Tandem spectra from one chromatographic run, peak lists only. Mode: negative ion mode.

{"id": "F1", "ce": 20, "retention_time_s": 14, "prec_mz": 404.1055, "ions": [[255.0186, 100], [256.0379, 53], [131.0518, 45], [198.0332, 29], [243.0574, 27], [269.0536, 19], [297.0385, 15], [241.0197, 12], [285.0365, 11]]}

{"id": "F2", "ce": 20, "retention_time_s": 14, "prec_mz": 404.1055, "ions": [[227.0314, 100], [281.0449, 58], [255.0242, 50], [184.0549, 41], [316.0540, 37], [161.0170, 28], [283.0249, 20], [297.0415, 20], [253.0536, 17], [285.0375, 17], [256.0345, 15], [257.0817, 13], [175.0439, 10], [186.0618, 10]]}

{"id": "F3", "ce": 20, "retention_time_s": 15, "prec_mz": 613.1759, "ions": [[145.0289, 100], [613.1733, 13], [163.0404, 11], [146.0307, 9], [145.0088, 5]]}

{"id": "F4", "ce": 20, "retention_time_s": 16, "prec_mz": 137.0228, "ions": [[137.0246, 100], [108.0243, 50], [107.0117, 29]]}

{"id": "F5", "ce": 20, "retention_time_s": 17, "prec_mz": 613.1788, "ions": [[145.0284, 100], [163.0365, 14], [613.1854, 11], [146.0315, 10], [529.1326, 5], [571.1847, 4], [117.0372, 4]]}

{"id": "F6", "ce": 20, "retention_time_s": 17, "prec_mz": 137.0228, "ions": [[137.0198, 100], [136.0179, 9]]}

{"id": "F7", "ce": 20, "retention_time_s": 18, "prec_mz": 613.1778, "ions": [[145.0296, 100], [163.0381, 10], [146.0312, 7], [613.1813, 6], [173.0587, 4]]}

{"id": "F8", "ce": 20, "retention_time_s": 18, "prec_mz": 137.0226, "ions": [[108.0139, 100], [110.0290, 61], [137.0200, 58]]}

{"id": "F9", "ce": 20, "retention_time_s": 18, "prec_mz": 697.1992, "ions": [[145.0276, 100], [120.0531, 12], [697.2012, 12], [163.0433, 10], [657.2186, 5], [655.1966, 5]]}

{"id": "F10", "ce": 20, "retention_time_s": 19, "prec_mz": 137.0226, "ions": [[108.0227, 100], [137.0262, 51]]}

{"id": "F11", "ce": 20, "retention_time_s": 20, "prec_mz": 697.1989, "ions": [[145.0278, 100], [697.2088, 42], [146.0339, 20], [163.0408, 8], [655.1927, 8], [502.2332, 7], [656.1962, 6], [117.0301, 5], [147.0302, 5], [217.0550, 5], [467.1453, 4]]}

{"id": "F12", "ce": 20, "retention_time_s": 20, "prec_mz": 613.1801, "ions": [[145.0278, 100], [146.0357, 12], [571.1932, 12], [163.0397, 9], [341.1241, 8], [553.1529, 4], [349.1154, 4]]}

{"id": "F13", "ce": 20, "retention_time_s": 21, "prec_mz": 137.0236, "ions": [[137.0199, 100], [108.0210, 94], [123.0087, 43]]}

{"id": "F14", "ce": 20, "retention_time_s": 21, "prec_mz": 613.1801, "ions": [[145.0274, 100], [245.0759, 16], [189.0613, 6], [163.0434, 5], [487.1554, 5], [163.0326, 4], [146.0309, 4]]}

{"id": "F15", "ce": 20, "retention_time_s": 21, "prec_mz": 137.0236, "ions": [[108.0227, 100]]}

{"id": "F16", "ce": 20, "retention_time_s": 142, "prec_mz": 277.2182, "ions": [[226.8295, 100], [277.2223, 84], [227.8248, 31], [141.8416, 28]]}

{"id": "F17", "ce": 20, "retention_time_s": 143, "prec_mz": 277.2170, "ions": [[277.2130, 100], [207.8417, 59], [135.0593, 43], [207.8643, 33], [225.8576, 24], [167.1088, 22], [222.0728, 17], [262.1925, 17]]}

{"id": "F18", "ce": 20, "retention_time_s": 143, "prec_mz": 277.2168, "ions": [[130.9241, 100], [257.2091, 72], [127.0697, 49], [225.8654, 49]]}

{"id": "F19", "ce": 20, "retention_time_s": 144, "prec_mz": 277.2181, "ions": [[100.9352, 100], [177.0877, 97], [208.8655, 77]]}

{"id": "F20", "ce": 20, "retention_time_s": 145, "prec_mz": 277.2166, "ions": [[259.1981, 100]]}

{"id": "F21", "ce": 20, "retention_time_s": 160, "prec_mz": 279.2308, "ions": [[175.9563, 100], [159.8916, 97], [181.0240, 87]]}

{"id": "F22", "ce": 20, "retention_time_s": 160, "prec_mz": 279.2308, "ions": [[279.2273, 100], [207.8628, 30], [132.0609, 8], [245.8418, 8]]}

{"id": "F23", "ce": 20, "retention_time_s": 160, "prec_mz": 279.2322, "ions": [[279.2335, 100]]}

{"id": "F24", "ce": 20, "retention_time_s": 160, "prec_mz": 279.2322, "ions": [[266.2934, 100], [207.8592, 26]]}

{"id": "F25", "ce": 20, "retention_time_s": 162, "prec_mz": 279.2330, "ions": [[225.8836, 100]]}

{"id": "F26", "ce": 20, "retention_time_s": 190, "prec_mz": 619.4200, "ions": [[189.9025, 100]]}

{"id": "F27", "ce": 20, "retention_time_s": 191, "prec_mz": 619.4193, "ions": [[194.9916, 100]]}

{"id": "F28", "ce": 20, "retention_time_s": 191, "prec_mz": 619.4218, "ions": [[263.1810, 100]]}

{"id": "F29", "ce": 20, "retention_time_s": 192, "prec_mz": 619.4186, "ions": [[188.1595, 100]]}

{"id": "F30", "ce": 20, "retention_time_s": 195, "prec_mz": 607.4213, "ions": [[607.4147, 100], [161.0404, 46], [447.0350, 32]]}

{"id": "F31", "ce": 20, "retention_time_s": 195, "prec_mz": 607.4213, "ions": [[113.2197, 100]]}

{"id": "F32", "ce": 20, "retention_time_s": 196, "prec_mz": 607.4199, "ions": [[607.4142, 100], [138.0085, 71]]}

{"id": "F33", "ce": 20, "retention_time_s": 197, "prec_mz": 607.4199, "ions": [[607.4142, 100], [334.8132, 71]]}

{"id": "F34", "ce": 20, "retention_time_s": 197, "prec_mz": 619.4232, "ions": [[195.8078, 100]]}

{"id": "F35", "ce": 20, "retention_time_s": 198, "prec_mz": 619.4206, "ions": [[619.4136, 100], [611.3759, 35], [610.3814, 34], [609.3981, 30], [479.1057, 12], [145.8233, 10]]}

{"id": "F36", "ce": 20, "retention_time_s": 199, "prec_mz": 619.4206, "ions": [[227.5110, 100]]}

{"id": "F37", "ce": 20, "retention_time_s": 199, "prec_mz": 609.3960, "ions": [[110.9806, 100], [235.2584, 80], [416.3604, 66], [186.5665, 46]]}

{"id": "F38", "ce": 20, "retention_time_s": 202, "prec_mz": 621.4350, "ions": [[375.9212, 100]]}

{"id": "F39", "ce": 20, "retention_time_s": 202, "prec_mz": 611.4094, "ions": [[129.0931, 100]]}

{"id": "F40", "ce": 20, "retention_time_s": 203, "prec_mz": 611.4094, "ions": [[134.8937, 100], [142.5815, 81]]}

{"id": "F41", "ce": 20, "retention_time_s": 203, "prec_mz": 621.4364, "ions": [[161.6512, 100]]}

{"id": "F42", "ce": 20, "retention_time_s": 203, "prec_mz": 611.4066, "ions": [[318.8184, 100], [257.0802, 60]]}

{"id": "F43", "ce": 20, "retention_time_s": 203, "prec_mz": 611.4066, "ions": [[164.2825, 100], [262.0040, 72]]}

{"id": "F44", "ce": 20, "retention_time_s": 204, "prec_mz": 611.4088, "ions": [[180.8525, 100], [350.2682, 97]]}

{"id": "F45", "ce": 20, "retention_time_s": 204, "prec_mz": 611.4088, "ions": [[180.8356, 100], [158.2467, 66]]}

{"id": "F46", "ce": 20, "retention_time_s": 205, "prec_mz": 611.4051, "ions": [[166.1355, 100]]}

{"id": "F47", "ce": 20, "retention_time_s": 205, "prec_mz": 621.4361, "ions": [[103.2041, 100]]}

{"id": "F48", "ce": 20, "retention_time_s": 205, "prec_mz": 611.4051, "ions": [[363.4498, 100]]}

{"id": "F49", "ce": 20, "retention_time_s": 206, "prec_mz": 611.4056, "ions": [[185.0676, 100], [485.2749, 50], [523.3683, 45]]}

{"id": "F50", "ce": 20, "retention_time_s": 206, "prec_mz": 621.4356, "ions": [[291.1618, 100]]}

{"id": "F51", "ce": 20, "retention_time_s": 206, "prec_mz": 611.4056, "ions": [[595.0555, 100]]}

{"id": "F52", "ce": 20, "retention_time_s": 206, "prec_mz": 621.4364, "ions": [[131.2128, 100]]}

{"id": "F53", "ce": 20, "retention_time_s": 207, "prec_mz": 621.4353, "ions": [[560.1966, 100]]}

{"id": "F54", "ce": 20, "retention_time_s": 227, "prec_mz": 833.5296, "ions": [[279.2278, 100], [255.2419, 66], [391.2269, 42], [241.0127, 29], [297.0431, 14], [242.0059, 13], [255.2158, 12], [671.6149, 9], [394.2293, 8], [571.3062, 8], [223.0053, 7], [153.0081, 7], [161.0703, 6], [280.2385, 6], [222.9866, 6], [259.0271, 6], [577.2863, 6], [179.0313, 5]]}

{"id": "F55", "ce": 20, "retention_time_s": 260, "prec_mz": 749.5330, "ions": [[255.2299, 100], [283.2646, 57], [256.2366, 13], [419.2483, 7], [297.2801, 7], [612.3931, 6], [256.2634, 6], [257.2336, 4], [420.2627, 4], [284.2700, 4]]}

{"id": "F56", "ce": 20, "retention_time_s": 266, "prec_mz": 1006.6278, "ions": [[1006.6400, 100], [447.7966, 11], [955.5257, 10], [943.6991, 8], [280.6982, 6]]}

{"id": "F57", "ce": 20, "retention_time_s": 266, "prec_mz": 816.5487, "ions": [[756.5599, 100], [279.2331, 95], [247.2213, 68], [277.2155, 53], [421.2863, 50], [780.6023, 42], [281.2396, 38], [757.5660, 31], [768.5971, 25], [618.5499, 25], [280.2430, 18], [279.1622, 16], [269.2327, 15], [278.2175, 15], [196.9160, 14], [280.2198, 14], [781.6303, 14], [769.5782, 13]]}

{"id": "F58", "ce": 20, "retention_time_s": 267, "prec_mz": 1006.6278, "ions": [[1006.6335, 100], [379.2274, 2]]}

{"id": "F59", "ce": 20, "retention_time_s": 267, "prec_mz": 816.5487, "ions": [[279.2339, 100], [269.2426, 66], [277.2217, 60], [756.5581, 42], [768.5627, 22], [816.5523, 22], [780.6050, 21], [766.5267, 19], [743.5093, 17], [283.2597, 11], [781.8106, 10], [780.5754, 8], [509.3232, 6], [279.1527, 5], [489.1659, 5], [757.5458, 4], [494.3229, 4], [522.1130, 4]]}

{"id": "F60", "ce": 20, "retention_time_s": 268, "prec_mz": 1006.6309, "ions": [[1006.6368, 100], [562.5942, 13], [397.1447, 12], [175.9619, 10], [910.6339, 10], [469.3037, 10], [870.9767, 7]]}

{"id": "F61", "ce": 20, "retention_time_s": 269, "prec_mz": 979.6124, "ions": [[979.6241, 100], [283.2592, 16], [279.2306, 9], [397.1378, 8], [235.0879, 4], [398.1508, 3], [944.6465, 3], [663.3884, 3], [341.1253, 1], [213.9986, 1], [677.3688, 1], [323.1023, 1], [379.1223, 1], [487.3317, 1], [379.2942, 1], [678.3793, 1], [415.1710, 1], [659.3686, 1]]}

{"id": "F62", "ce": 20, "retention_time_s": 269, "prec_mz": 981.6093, "ions": [[981.6107, 100], [979.6065, 43], [279.2304, 23], [397.1355, 9], [259.0733, 6], [397.1191, 5], [284.2633, 5], [280.2355, 4], [283.2676, 4], [944.6496, 4], [416.1436, 4], [399.1530, 3], [287.0906, 3], [943.6449, 2], [380.1368, 2], [660.3730, 2]]}

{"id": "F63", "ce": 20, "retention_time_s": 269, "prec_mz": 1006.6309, "ions": [[1006.6276, 100], [397.1285, 62], [881.0774, 28], [397.1602, 27], [750.4731, 27], [235.0820, 26], [938.4328, 24], [1004.6965, 20]]}

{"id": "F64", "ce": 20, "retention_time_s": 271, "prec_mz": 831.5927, "ions": [[831.5963, 100], [792.5270, 6], [770.5826, 6], [488.2791, 4], [471.2012, 4], [796.3018, 3], [764.0398, 2], [768.6263, 2], [547.2661, 2], [769.5991, 1], [485.8867, 1]]}

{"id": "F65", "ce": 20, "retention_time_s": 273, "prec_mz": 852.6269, "ions": [[769.5646, 100], [768.6298, 45], [523.3961, 41], [119.0371, 30], [504.2970, 26], [489.2529, 21], [463.2404, 16], [770.6595, 15], [768.5634, 13], [436.2632, 12], [816.5309, 11], [588.5387, 10], [279.2542, 10], [833.5365, 10], [367.3223, 10], [608.5513, 8]]}

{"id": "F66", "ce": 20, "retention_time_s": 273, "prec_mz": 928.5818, "ions": [[158.9764, 100], [159.9716, 72], [100.9343, 9], [884.5308, 6], [552.1779, 4], [653.3738, 4]]}

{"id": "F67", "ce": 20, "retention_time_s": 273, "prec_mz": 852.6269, "ions": [[768.6134, 100], [769.6036, 86], [119.0315, 23], [278.2187, 21], [370.3376, 16], [691.5196, 15], [327.2321, 14], [775.5885, 13], [281.2474, 13], [784.5302, 13], [179.0527, 11], [665.4559, 11], [486.2742, 11], [834.5251, 11]]}

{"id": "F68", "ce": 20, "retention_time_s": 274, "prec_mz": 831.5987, "ions": [[831.6079, 100], [281.2577, 20], [746.8935, 16], [188.9270, 14], [770.6147, 12], [161.0428, 11], [279.2270, 11], [422.2292, 10], [771.5586, 9], [770.5380, 8], [771.5933, 8], [217.9322, 7], [283.1092, 7], [488.3169, 6]]}

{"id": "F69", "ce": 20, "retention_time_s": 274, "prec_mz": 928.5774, "ions": [[158.9690, 100], [100.9331, 40], [158.9869, 27], [156.9828, 16], [194.2157, 11], [798.4776, 11], [101.9300, 10], [160.9720, 9], [621.2368, 7], [834.4772, 7]]}

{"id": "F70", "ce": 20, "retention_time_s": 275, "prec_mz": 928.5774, "ions": [[158.9722, 100], [892.6865, 31], [100.9283, 26], [156.9705, 21], [836.4587, 15], [281.2577, 13], [453.1746, 10], [857.4350, 10]]}

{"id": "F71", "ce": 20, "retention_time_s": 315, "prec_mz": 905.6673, "ions": [[905.6716, 100], [680.6392, 7], [277.2173, 3], [602.0404, 3], [812.5886, 3], [842.6675, 2]]}

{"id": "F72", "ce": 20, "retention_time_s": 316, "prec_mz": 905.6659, "ions": [[905.6553, 100], [844.6757, 21], [339.3087, 6], [486.5278, 5], [178.8407, 3], [900.4861, 3], [420.1095, 3], [310.0183, 2], [322.7021, 2], [869.6866, 2]]}

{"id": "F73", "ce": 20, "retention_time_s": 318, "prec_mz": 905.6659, "ions": [[844.6795, 100], [893.5855, 69]]}

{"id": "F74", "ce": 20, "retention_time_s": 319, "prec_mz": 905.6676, "ions": [[905.6728, 100], [842.6566, 20], [768.4907, 10], [870.5170, 10], [495.3391, 8], [439.3929, 7], [162.9514, 6], [515.2905, 6], [844.6572, 6]]}

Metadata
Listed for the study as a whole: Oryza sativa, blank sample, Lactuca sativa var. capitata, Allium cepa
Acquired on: Waters Xevo G2 Q-Tof
This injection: organism: Musa x paradisiaca; tissue: pericarp
Dataset: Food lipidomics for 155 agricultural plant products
